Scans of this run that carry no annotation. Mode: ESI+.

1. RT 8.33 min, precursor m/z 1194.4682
| m/z | rel. int. |
|---|---|
| 204.096 | 15 |
| 222.101 | 15 |
| 308.101 | 15 |
| 325.122 | 22 |
| 384.180 | 15 |
| 487.207 | 15 |
| 528.213 | 15 |
| 649.250 | 22 |
| 690.264 | 22 |
| 870.347 | 22 |
| 1014.371 | 22 |
| 1032.408 | 56 |
| 1176.457 | 40 |
| 1194.482 | 100 |

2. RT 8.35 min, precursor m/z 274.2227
| m/z | rel. int. |
|---|---|
| 58.067 | 18 |
| 70.064 | 24 |
| 72.081 | 18 |
| 84.082 | 75 |
| 99.057 | 32 |
| 102.056 | 61 |
| 112.116 | 97 |
| 129.144 | 18 |
| 144.107 | 71 |
| 169.063 | 18 |
| 200.134 | 68 |
| 220.931 | 24 |
| 257.193 | 39 |
| 274.226 | 100 |

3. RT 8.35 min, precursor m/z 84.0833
| m/z | rel. int. |
|---|---|
| 41.040 | 25 |
| 42.036 | 75 |
| 43.003 | 25 |
| 48.919 | 21 |
| 54.036 | 21 |
| 54.946 | 21 |
| 56.052 | 100 |
| 57.076 | 25 |
| 58.893 | 21 |
| 61.963 | 21 |
| 64.968 | 21 |
| 68.053 | 21 |
| 69.059 | 25 |
| 84.087 | 75 |

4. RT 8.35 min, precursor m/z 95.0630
| m/z | rel. int. |
|---|---|
| 40.043 | 43 |
| 41.040 | 100 |
| 42.055 | 43 |
| 47.970 | 43 |
| 54.034 | 50 |
| 54.902 | 43 |
| 55.042 | 43 |
| 56.050 | 50 |
| 65.049 | 43 |
| 66.056 | 43 |
| 67.048 | 43 |
| 68.054 | 50 |
| 74.980 | 43 |
| 82.103 | 43 |

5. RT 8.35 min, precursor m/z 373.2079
| m/z | rel. int. |
|---|---|
| 62.010 | 100 |
| 80.042 | 100 |
| 97.024 | 100 |
| 98.887 | 100 |
| 113.049 | 100 |
| 117.106 | 100 |
| 123.064 | 100 |
| 124.065 | 100 |
| 136.069 | 100 |
| 137.069 | 100 |
| 156.078 | 100 |
| 157.098 | 100 |
| 169.103 | 100 |
| 175.130 | 100 |

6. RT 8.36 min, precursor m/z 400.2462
| m/z | rel. int. |
|---|---|
| 69.039 | 7 |
| 74.058 | 17 |
| 97.031 | 54 |
| 98.036 | 19 |
| 102.059 | 29 |
| 103.062 | 14 |
| 136.065 | 64 |
| 137.067 | 27 |
| 145.038 | 10 |
| 146.037 | 7 |
| 233.100 | 7 |
| 250.101 | 59 |
| 251.104 | 100 |
| 299.114 | 10 |

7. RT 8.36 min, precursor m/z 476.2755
| m/z | rel. int. |
|---|---|
| 56.051 | 33 |
| 70.064 | 100 |
| 97.031 | 33 |
| 102.062 | 33 |
| 112.049 | 33 |
| 133.085 | 67 |
| 136.065 | 67 |
| 155.091 | 67 |
| 184.799 | 33 |
| 240.127 | 33 |
| 250.103 | 67 |
| 251.102 | 100 |
| 254.157 | 33 |
| 299.112 | 33 |

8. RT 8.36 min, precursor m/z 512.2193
| m/z | rel. int. |
|---|---|
| 62.079 | 50 |
| 108.030 | 50 |
| 130.880 | 50 |
| 138.061 | 50 |
| 158.884 | 50 |
| 168.068 | 100 |
| 186.083 | 50 |
| 204.096 | 100 |
| 295.994 | 50 |
| 302.058 | 50 |
| 366.032 | 50 |
| 451.774 | 50 |
| 487.368 | 50 |
| 497.360 | 50 |

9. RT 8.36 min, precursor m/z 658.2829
| m/z | rel. int. |
|---|---|
| 97.031 | 25 |
| 138.058 | 25 |
| 168.076 | 50 |
| 170.853 | 25 |
| 173.135 | 25 |
| 204.100 | 100 |
| 214.094 | 25 |
| 288.110 | 25 |
| 294.150 | 25 |
| 301.315 | 25 |
| 335.707 | 25 |
| 359.658 | 25 |
| 366.169 | 75 |
| 372.001 | 25 |

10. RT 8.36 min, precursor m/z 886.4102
| m/z | rel. int. |
|---|---|
| 72.080 | 16 |
| 126.060 | 16 |
| 168.070 | 31 |
| 204.086 | 100 |
| 205.089 | 16 |
| 265.788 | 16 |
| 266.129 | 16 |
| 350.164 | 16 |
| 366.158 | 78 |
| 373.998 | 16 |
| 512.212 | 62 |
| 569.255 | 31 |
| 587.264 | 31 |
| 731.325 | 31 |

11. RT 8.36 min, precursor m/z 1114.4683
| m/z | rel. int. |
|---|---|
| 76.944 | 33 |
| 78.922 | 33 |
| 142.939 | 33 |
| 204.094 | 33 |
| 213.131 | 67 |
| 366.153 | 67 |
| 399.429 | 33 |
| 407.034 | 33 |
| 456.287 | 33 |
| 512.234 | 33 |
| 528.207 | 100 |
| 893.354 | 67 |
| 911.393 | 67 |
| 1114.472 | 67 |

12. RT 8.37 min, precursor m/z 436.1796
| m/z | rel. int. |
|---|---|
| 46.065 | 19 |
| 88.094 | 19 |
| 106.983 | 19 |
| 127.007 | 9 |
| 140.035 | 19 |
| 142.944 | 9 |
| 145.047 | 9 |
| 147.090 | 9 |
| 148.171 | 9 |
| 149.031 | 9 |
| 156.902 | 9 |
| 157.990 | 9 |
| 262.060 | 100 |
| 320.903 | 19 |

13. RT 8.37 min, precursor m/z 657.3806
| m/z | rel. int. |
|---|---|
| 70.069 | 40 |
| 84.048 | 40 |
| 129.103 | 40 |
| 167.881 | 20 |
| 168.079 | 20 |
| 191.151 | 40 |
| 204.086 | 80 |
| 366.158 | 40 |
| 417.199 | 40 |
| 444.850 | 40 |
| 528.213 | 40 |
| 640.100 | 40 |
| 651.360 | 40 |
| 657.378 | 100 |

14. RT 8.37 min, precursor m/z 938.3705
| m/z | rel. int. |
|---|---|
| 147.117 | 100 |
| 204.098 | 100 |
| 228.167 | 50 |
| 239.981 | 50 |
| 243.227 | 50 |
| 302.928 | 100 |
| 599.382 | 100 |
| 657.126 | 100 |
| 657.378 | 100 |
| 657.605 | 100 |
| 715.633 | 100 |
| 730.929 | 100 |
| 858.834 | 100 |
| 925.486 | 100 |

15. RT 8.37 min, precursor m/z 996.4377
| m/z | rel. int. |
|---|---|
| 178.834 | 25 |
| 200.077 | 25 |
| 204.096 | 50 |
| 366.163 | 50 |
| 507.933 | 13 |
| 512.212 | 100 |
| 569.258 | 25 |
| 587.257 | 25 |
| 605.536 | 25 |
| 658.265 | 50 |
| 659.279 | 25 |
| 750.323 | 25 |
| 952.418 | 25 |
| 987.740 | 25 |

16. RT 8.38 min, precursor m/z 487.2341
| m/z | rel. int. |
|---|---|
| 85.030 | 13 |
| 100.080 | 5 |
| 128.073 | 21 |
| 145.102 | 20 |
| 147.115 | 9 |
| 163.111 | 100 |
| 205.121 | 7 |
| 289.155 | 8 |
| 307.159 | 11 |
| 325.174 | 14 |
| 367.186 | 9 |
| 386.033 | 7 |
| 428.013 | 9 |
| 487.235 | 21 |

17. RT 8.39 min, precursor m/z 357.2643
| m/z | rel. int. |
|---|---|
| 58.067 | 9 |
| 59.050 | 9 |
| 70.067 | 21 |
| 72.080 | 21 |
| 84.083 | 25 |
| 98.007 | 9 |
| 101.111 | 9 |
| 121.066 | 9 |
| 142.093 | 21 |
| 170.086 | 13 |
| 229.168 | 13 |
| 242.157 | 27 |
| 270.196 | 13 |
| 357.260 | 100 |

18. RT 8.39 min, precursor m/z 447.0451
| m/z | rel. int. |
|---|---|
| 70.070 | 20 |
| 71.086 | 100 |
| 85.100 | 40 |
| 99.119 | 20 |
| 141.166 | 20 |
| 147.117 | 20 |
| 149.026 | 68 |
| 153.058 | 10 |
| 200.944 | 20 |
| 325.983 | 30 |
| 343.031 | 20 |
| 357.276 | 20 |
| 387.014 | 20 |
| 409.240 | 20 |

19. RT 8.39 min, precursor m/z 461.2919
| m/z | rel. int. |
|---|---|
| 72.082 | 40 |
| 127.159 | 20 |
| 129.103 | 20 |
| 134.832 | 20 |
| 140.926 | 20 |
| 149.029 | 20 |
| 152.062 | 40 |
| 159.110 | 20 |
| 160.149 | 20 |
| 269.058 | 40 |
| 372.909 | 40 |
| 390.216 | 60 |
| 444.266 | 60 |
| 461.287 | 100 |

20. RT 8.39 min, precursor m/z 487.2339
| m/z | rel. int. |
|---|---|
| 85.028 | 12 |
| 100.081 | 9 |
| 127.042 | 9 |
| 128.076 | 12 |
| 145.102 | 26 |
| 146.088 | 9 |
| 163.113 | 100 |
| 205.131 | 9 |
| 289.148 | 12 |
| 307.162 | 15 |
| 325.169 | 12 |
| 367.194 | 9 |
| 428.007 | 9 |
| 487.238 | 15 |

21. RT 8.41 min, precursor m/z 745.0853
| m/z | rel. int. |
|---|---|
| 70.064 | 67 |
| 72.082 | 53 |
| 84.046 | 18 |
| 86.098 | 31 |
| 102.059 | 18 |
| 104.055 | 23 |
| 129.106 | 27 |
| 229.132 | 18 |
| 260.111 | 28 |
| 508.022 | 42 |
| 509.017 | 42 |
| 604.057 | 45 |
| 605.055 | 100 |
| 623.066 | 29 |

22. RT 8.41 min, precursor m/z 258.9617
| m/z | rel. int. |
|---|---|
| 42.921 | 43 |
| 84.082 | 50 |
| 87.105 | 50 |
| 98.980 | 50 |
| 105.111 | 100 |
| 106.012 | 43 |
| 166.952 | 50 |
| 167.053 | 50 |
| 171.999 | 50 |
| 176.928 | 100 |
| 178.094 | 50 |
| 198.921 | 50 |
| 214.901 | 50 |
| 227.234 | 50 |

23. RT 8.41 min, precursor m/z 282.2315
| m/z | rel. int. |
|---|---|
| 47.934 | 20 |
| 53.075 | 20 |
| 58.064 | 20 |
| 74.061 | 20 |
| 78.986 | 20 |
| 85.026 | 20 |
| 86.098 | 20 |
| 94.065 | 40 |
| 97.026 | 20 |
| 99.080 | 20 |
| 102.058 | 100 |
| 132.076 | 40 |
| 162.947 | 60 |
| 246.110 | 40 |

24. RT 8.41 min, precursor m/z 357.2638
| m/z | rel. int. |
|---|---|
| 70.067 | 16 |
| 71.068 | 8 |
| 72.082 | 24 |
| 84.083 | 24 |
| 97.076 | 8 |
| 101.110 | 16 |
| 124.078 | 16 |
| 129.105 | 16 |
| 142.088 | 24 |
| 152.073 | 16 |
| 170.088 | 16 |
| 229.162 | 39 |
| 242.150 | 16 |
| 357.266 | 100 |

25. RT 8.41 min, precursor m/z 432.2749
| m/z | rel. int. |
|---|---|
| 84.082 | 100 |
| 129.103 | 50 |
| 133.092 | 50 |
| 139.095 | 50 |
| 140.080 | 50 |
| 166.825 | 100 |
| 175.123 | 100 |
| 177.120 | 100 |
| 194.977 | 50 |
| 224.148 | 50 |
| 232.118 | 50 |
| 253.016 | 50 |
| 286.190 | 100 |
| 357.268 | 100 |

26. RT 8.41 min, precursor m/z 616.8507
| m/z | rel. int. |
|---|---|
| 114.978 | 100 |
| 156.087 | 100 |
| 182.087 | 100 |
| 183.080 | 100 |
| 266.864 | 100 |
| 270.115 | 100 |
| 271.278 | 100 |
| 396.368 | 100 |
| 422.920 | 100 |
| 449.743 | 100 |
| 471.811 | 100 |
| 482.785 | 100 |
| 488.135 | 100 |
| 500.748 | 100 |

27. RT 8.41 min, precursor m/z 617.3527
| m/z | rel. int. |
|---|---|
| 110.082 | 50 |
| 129.103 | 100 |
| 156.081 | 50 |
| 185.007 | 50 |
| 199.102 | 50 |
| 201.106 | 50 |
| 277.049 | 50 |
| 308.094 | 50 |
| 310.172 | 50 |
| 401.691 | 50 |
| 435.149 | 50 |
| 436.202 | 50 |
| 488.132 | 50 |
| 553.116 | 50 |

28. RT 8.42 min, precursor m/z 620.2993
| m/z | rel. int. |
|---|---|
| 129.108 | 50 |
| 161.952 | 50 |
| 177.075 | 50 |
| 201.866 | 50 |
| 209.092 | 50 |
| 219.085 | 50 |
| 220.754 | 50 |
| 226.121 | 50 |
| 229.222 | 50 |
| 231.972 | 50 |
| 233.050 | 50 |
| 404.218 | 100 |
| 474.070 | 100 |
| 590.364 | 100 |

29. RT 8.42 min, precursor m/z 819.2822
| m/z | rel. int. |
|---|---|
| 136.082 | 100 |
| 162.970 | 50 |
| 169.171 | 50 |
| 184.081 | 50 |
| 214.880 | 50 |
| 220.255 | 50 |
| 222.270 | 50 |
| 356.074 | 100 |
| 473.905 | 100 |
| 559.241 | 100 |
| 670.309 | 100 |
| 678.422 | 100 |
| 680.848 | 100 |
| 688.242 | 100 |

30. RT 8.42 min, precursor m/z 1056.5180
| m/z | rel. int. |
|---|---|
| 176.097 | 50 |
| 211.270 | 50 |
| 237.194 | 50 |
| 259.710 | 50 |
| 262.793 | 50 |
| 285.691 | 50 |
| 292.992 | 50 |
| 307.798 | 100 |
| 364.335 | 100 |
| 879.234 | 100 |
| 879.510 | 100 |
| 995.952 | 100 |
| 1029.894 | 100 |
| 1038.934 | 100 |

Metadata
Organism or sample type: Homo sapiens
Acquired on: ABI Sciex 6600 TripleTOF
Study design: Untargeted metabolomics of MCF-7 breast cancer cells comparing control cells with YEATS4 knockdown cells. The study tests how this histone crotonylation reader affects fatty acid metabolism. Pooled QC samples were also run.
Material: breast cancer cells
Strain: MCF-7
Genotype: YEATS5 knockdown
Sample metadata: chromatography: Reversed phase; ACQUITY UPLC BEH Amide (100 x 2.1mm,1.7um)
Study: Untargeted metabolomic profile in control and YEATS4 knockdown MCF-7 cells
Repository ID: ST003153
